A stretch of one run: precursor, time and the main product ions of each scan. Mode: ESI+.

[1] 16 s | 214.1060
m/z: 93.048 | I: 490
m/z: 110.070 | I: 530
m/z: 125.986 | I: 999
m/z: 152.997 | I: 479
m/z: 177.009 | I: 500
m/z: 178.060 | I: 540
m/z: 195.088 | I: 581
m/z: 196.046 | I: 917
m/z: 197.001 | I: 500
m/z: 211.029 | I: 530

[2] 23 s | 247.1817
m/z: 116.067 | I: 545
m/z: 118.086 | I: 999
m/z: 119.087 | I: 566
m/z: 130.050 | I: 426
m/z: 147.120 | I: 454
m/z: 191.105 | I: 398
m/z: 191.180 | I: 440
m/z: 200.066 | I: 398
m/z: 227.105 | I: 636
m/z: 230.099 | I: 475

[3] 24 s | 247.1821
m/z: 118.086 | I: 862
m/z: 145.992 | I: 395
m/z: 153.049 | I: 395
m/z: 169.084 | I: 388
m/z: 183.111 | I: 403
m/z: 184.100 | I: 999
m/z: 200.008 | I: 417
m/z: 230.098 | I: 733
m/z: 231.106 | I: 395
m/z: 245.188 | I: 640

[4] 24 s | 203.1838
m/z: 102.055 | I: 824
m/z: 114.056 | I: 666
m/z: 116.075 | I: 793
m/z: 128.952 | I: 745
m/z: 156.089 | I: 999
m/z: 171.121 | I: 698
m/z: 178.028 | I: 729
m/z: 185.128 | I: 634
m/z: 187.099 | I: 809
m/z: 188.072 | I: 761

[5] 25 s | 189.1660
m/z: 92.049 | I: 500
m/z: 125.988 | I: 465
m/z: 126.006 | I: 616
m/z: 128.987 | I: 500
m/z: 132.103 | I: 999
m/z: 133.102 | I: 511
m/z: 142.126 | I: 500
m/z: 149.011 | I: 465
m/z: 164.987 | I: 488
m/z: 173.118 | I: 558

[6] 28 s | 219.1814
m/z: 94.063 | I: 460
m/z: 122.958 | I: 550
m/z: 130.066 | I: 520
m/z: 132.098 | I: 800
m/z: 141.055 | I: 589
m/z: 173.090 | I: 480
m/z: 173.129 | I: 999
m/z: 175.083 | I: 629
m/z: 176.061 | I: 440
m/z: 217.104 | I: 510

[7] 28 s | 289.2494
m/z: 166.093 | I: 282
m/z: 189.125 | I: 365
m/z: 193.050 | I: 275
m/z: 228.114 | I: 340
m/z: 231.140 | I: 275
m/z: 245.108 | I: 307
m/z: 253.164 | I: 346
m/z: 272.159 | I: 999
m/z: 273.215 | I: 314
m/z: 278.949 | I: 275

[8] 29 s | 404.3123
m/z: 121.043 | I: 330
m/z: 121.083 | I: 330
m/z: 143.102 | I: 361
m/z: 166.987 | I: 346
m/z: 187.138 | I: 361
m/z: 223.091 | I: 330
m/z: 228.125 | I: 999
m/z: 249.084 | I: 346
m/z: 283.130 | I: 400
m/z: 284.168 | I: 377

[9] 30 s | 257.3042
m/z: 115.072 | I: 719
m/z: 135.040 | I: 859
m/z: 181.124 | I: 859
m/z: 197.128 | I: 912
m/z: 201.000 | I: 877
m/z: 219.223 | I: 807
m/z: 237.218 | I: 807
m/z: 239.123 | I: 772
m/z: 241.142 | I: 807
m/z: 255.119 | I: 999

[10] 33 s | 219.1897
m/z: 90.054 | I: 415
m/z: 93.131 | I: 377
m/z: 105.991 | I: 500
m/z: 132.048 | I: 490
m/z: 132.096 | I: 415
m/z: 162.999 | I: 415
m/z: 176.117 | I: 659
m/z: 179.022 | I: 433
m/z: 201.013 | I: 546
m/z: 217.104 | I: 999

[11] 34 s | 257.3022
m/z: 155.027 | I: 517
m/z: 184.044 | I: 643
m/z: 192.937 | I: 528
m/z: 195.171 | I: 448
m/z: 219.208 | I: 999
m/z: 220.211 | I: 448
m/z: 223.052 | I: 437
m/z: 235.954 | I: 597
m/z: 239.148 | I: 976
m/z: 242.144 | I: 448

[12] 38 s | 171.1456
m/z: 111.043 | I: 532
m/z: 123.119 | I: 441
m/z: 128.970 | I: 415
m/z: 130.966 | I: 298
m/z: 131.066 | I: 467
m/z: 152.039 | I: 999
m/z: 152.066 | I: 636
m/z: 153.093 | I: 441
m/z: 155.074 | I: 467
m/z: 169.047 | I: 519

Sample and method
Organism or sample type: Homo sapiens
Instrument: maXis
Study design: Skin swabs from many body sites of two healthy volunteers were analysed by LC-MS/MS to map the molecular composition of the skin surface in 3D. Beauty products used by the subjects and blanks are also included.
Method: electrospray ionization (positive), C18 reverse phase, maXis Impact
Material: skin swab
Clinical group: healthy
Extract: ethanol-water (1:1)
Study: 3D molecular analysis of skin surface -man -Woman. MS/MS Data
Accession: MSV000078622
